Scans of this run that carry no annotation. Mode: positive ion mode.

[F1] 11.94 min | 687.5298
(319.186, 100); (320.189, 20); (687.529, 41)

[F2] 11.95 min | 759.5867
(390.218, 6); (391.242, 100); (392.245, 21); (393.249, 5); (757.562, 3);
(759.587, 69)

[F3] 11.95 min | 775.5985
(182.080, 8); (184.069, 9); (197.076, 22); (341.209, 9); (389.217, 9);
(405.236, 33); (406.227, 9); (406.261, 20); (407.241, 27); (408.242, 15);
(491.306, 14); (491.342, 20); (492.347, 12); (709.549, 21); (772.514, 9);
(772.588, 24); (773.603, 42); (775.588, 100)

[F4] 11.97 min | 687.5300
(319.185, 100); (320.189, 19); (687.530, 46)

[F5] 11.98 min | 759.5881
(391.242, 100); (392.245, 23); (393.247, 5); (759.588, 80)

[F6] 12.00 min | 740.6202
(110.096, 9); (147.098, 11); (184.073, 18); (277.185, 10); (369.342, 21);
(373.208, 7); (374.231, 10); (375.213, 53); (376.198, 9); (671.544, 10);
(671.633, 7); (672.619, 16); (673.439, 8); (673.579, 100); (674.571, 66);
(675.581, 20); (676.599, 14); (737.561, 7)

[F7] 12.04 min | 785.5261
(184.071, 5); (349.128, 8); (349.195, 78); (350.199, 15); (369.338, 4);
(370.352, 4); (418.258, 7); (419.274, 13); (420.235, 7); (421.223, 4);
(647.538, 9); (647.601, 4); (717.335, 3); (717.540, 100); (718.438, 4);
(718.544, 43); (719.544, 15); (783.553, 4)

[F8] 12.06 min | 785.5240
(184.063, 4); (349.088, 4); (349.194, 100); (350.201, 16); (355.191, 4);
(369.347, 6); (370.345, 4); (405.251, 5); (417.256, 8); (419.274, 16);
(420.250, 5); (420.278, 4); (647.570, 4); (717.408, 6); (717.537, 80);
(718.392, 4); (718.540, 47); (719.538, 9)

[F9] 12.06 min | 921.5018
(158.963, 85); (226.948, 100); (227.953, 4); (312.038, 3); (349.191, 23);
(350.193, 8); (351.197, 4); (430.886, 3); (687.513, 3); (717.537, 70);
(718.418, 4); (718.532, 31); (719.523, 5); (917.722, 7); (919.552, 3);
(919.697, 3)

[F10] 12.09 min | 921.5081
(158.963, 76); (159.959, 5); (174.117, 4); (226.951, 100); (243.940, 6);
(349.128, 5); (349.195, 46); (350.197, 9); (379.919, 4); (637.399, 5);
(717.448, 11); (717.545, 74); (718.547, 39); (719.563, 10); (787.627, 7);
(853.644, 4); (918.709, 5); (919.725, 5)

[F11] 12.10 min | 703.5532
(121.103, 3); (135.112, 6); (158.966, 8); (161.126, 3); (184.011, 3);
(184.072, 100); (185.067, 6); (226.951, 48); (302.169, 7); (334.198, 35);
(335.213, 25); (336.213, 4); (337.223, 5); (362.924, 4); (369.353, 4);
(632.562, 3); (701.600, 4); (703.555, 20)

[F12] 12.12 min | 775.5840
(184.070, 30); (223.129, 10); (226.954, 13); (369.344, 8); (389.231, 28);
(390.229, 8); (403.245, 15); (404.243, 21); (405.252, 10); (406.268, 9);
(407.234, 100); (408.227, 20); (591.476, 8); (771.598, 11); (772.597, 17);
(773.585, 21); (773.624, 19); (775.592, 99)

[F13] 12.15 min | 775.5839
(146.973, 8); (184.029, 8); (184.071, 74); (185.074, 8); (200.949, 14);
(223.131, 10); (226.956, 10); (375.213, 9); (389.228, 22); (390.235, 12);
(404.241, 10); (405.241, 9); (407.241, 67); (408.235, 20); (717.555, 9);
(772.589, 15); (773.601, 20); (775.580, 100)

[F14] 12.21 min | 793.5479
(101.068, 9); (146.980, 29); (184.071, 29); (200.952, 9); (226.914, 8);
(226.951, 20); (542.487, 90); (543.497, 37); (544.505, 7); (593.253, 11);
(666.365, 7); (666.481, 100); (667.493, 38); (668.493, 7); (725.464, 9);
(725.556, 65); (726.555, 25); (727.552, 11)

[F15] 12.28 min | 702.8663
(158.962, 12); (184.073, 100); (185.076, 5); (226.950, 54); (294.936, 3);
(362.927, 6)

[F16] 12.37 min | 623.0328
(289.940, 7); (292.932, 7); (331.950, 14); (333.949, 9); (351.962, 9);
(352.948, 7); (393.970, 33); (395.970, 7); (411.983, 7); (413.983, 11);
(415.967, 14); (455.981, 25); (475.996, 20); (477.989, 59); (540.006, 100);
(541.009, 14); (558.019, 29); (623.030, 88)

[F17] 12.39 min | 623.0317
(289.941, 12); (331.953, 16); (333.952, 9); (351.957, 15); (353.956, 11);
(373.969, 8); (393.968, 24); (413.981, 14); (415.975, 9); (455.986, 24);
(475.993, 25); (477.990, 44); (478.995, 12); (540.006, 100); (541.012, 14);
(558.014, 30); (559.021, 7); (623.033, 96)

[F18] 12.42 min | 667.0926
(168.938, 4); (200.951, 4); (339.271, 5); (476.024, 3); (540.005, 6);
(621.959, 16); (622.030, 100); (623.033, 13); (624.019, 4)

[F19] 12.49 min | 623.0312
(269.931, 6); (289.943, 8); (290.924, 7); (291.934, 7); (329.958, 7);
(331.951, 15); (351.960, 10); (393.971, 20); (413.969, 15); (415.966, 13);
(455.988, 25); (475.994, 26); (477.990, 41); (478.991, 8); (540.004, 100);
(541.009, 17); (558.019, 35); (623.032, 98)

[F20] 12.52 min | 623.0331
(125.991, 6); (290.927, 6); (329.958, 5); (331.953, 12); (351.959, 10);
(353.954, 7); (393.969, 26); (395.970, 6); (413.975, 17); (415.974, 20);
(455.985, 26); (457.984, 6); (475.993, 23); (477.989, 45); (540.007, 100);
(541.008, 10); (558.016, 29); (623.033, 90)

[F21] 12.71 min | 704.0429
(125.005, 6); (132.963, 6); (140.054, 6); (184.015, 6); (184.074, 100);
(300.921, 6); (423.356, 6); (594.593, 7); (643.915, 11); (644.011, 90);
(644.962, 8)

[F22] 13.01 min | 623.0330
(287.947, 6); (331.955, 10); (351.959, 7); (353.955, 7); (393.969, 29);
(395.963, 7); (413.975, 15); (415.972, 16); (455.986, 18); (457.981, 8);
(475.992, 21); (477.988, 45); (478.986, 5); (539.898, 5); (540.004, 99);
(541.011, 11); (558.015, 36); (623.032, 100)

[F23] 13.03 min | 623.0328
(287.946, 6); (289.940, 6); (329.957, 5); (331.951, 11); (333.946, 6);
(351.960, 12); (393.969, 22); (413.974, 14); (415.971, 16); (455.986, 20);
(457.983, 9); (475.993, 28); (477.988, 38); (478.989, 5); (540.005, 100);
(541.010, 13); (558.019, 36); (623.032, 96)

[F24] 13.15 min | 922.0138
(268.130, 15); (389.215, 4); (790.010, 4); (922.013, 100)

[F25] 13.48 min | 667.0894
(477.979, 4); (540.012, 11); (621.806, 4); (621.877, 7); (621.913, 4);
(622.029, 100); (622.948, 4); (623.039, 14); (624.034, 4)

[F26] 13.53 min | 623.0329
(269.934, 5); (289.941, 7); (290.923, 5); (331.951, 14); (351.957, 9);
(353.948, 6); (393.969, 19); (413.976, 14); (415.974, 13); (416.958, 5);
(455.986, 16); (457.977, 5); (475.993, 21); (477.989, 42); (540.006, 100);
(541.013, 12); (558.013, 30); (623.033, 93)

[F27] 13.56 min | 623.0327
(287.949, 6); (289.943, 8); (331.954, 13); (351.962, 8); (353.955, 5);
(393.968, 26); (413.976, 14); (415.973, 14); (455.990, 20); (457.978, 9);
(475.993, 23); (477.989, 38); (478.979, 6); (540.007, 100); (541.012, 15);
(558.017, 33); (559.020, 5); (623.033, 99)

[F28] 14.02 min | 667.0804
(540.006, 13); (621.859, 3); (622.025, 100); (623.016, 14)

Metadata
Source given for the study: animalia
Acquired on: maXis
Preparation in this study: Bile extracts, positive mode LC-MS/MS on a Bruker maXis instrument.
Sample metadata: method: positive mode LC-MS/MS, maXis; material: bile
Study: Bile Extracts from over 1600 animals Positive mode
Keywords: Bile Acids, Animals, Bile Salts
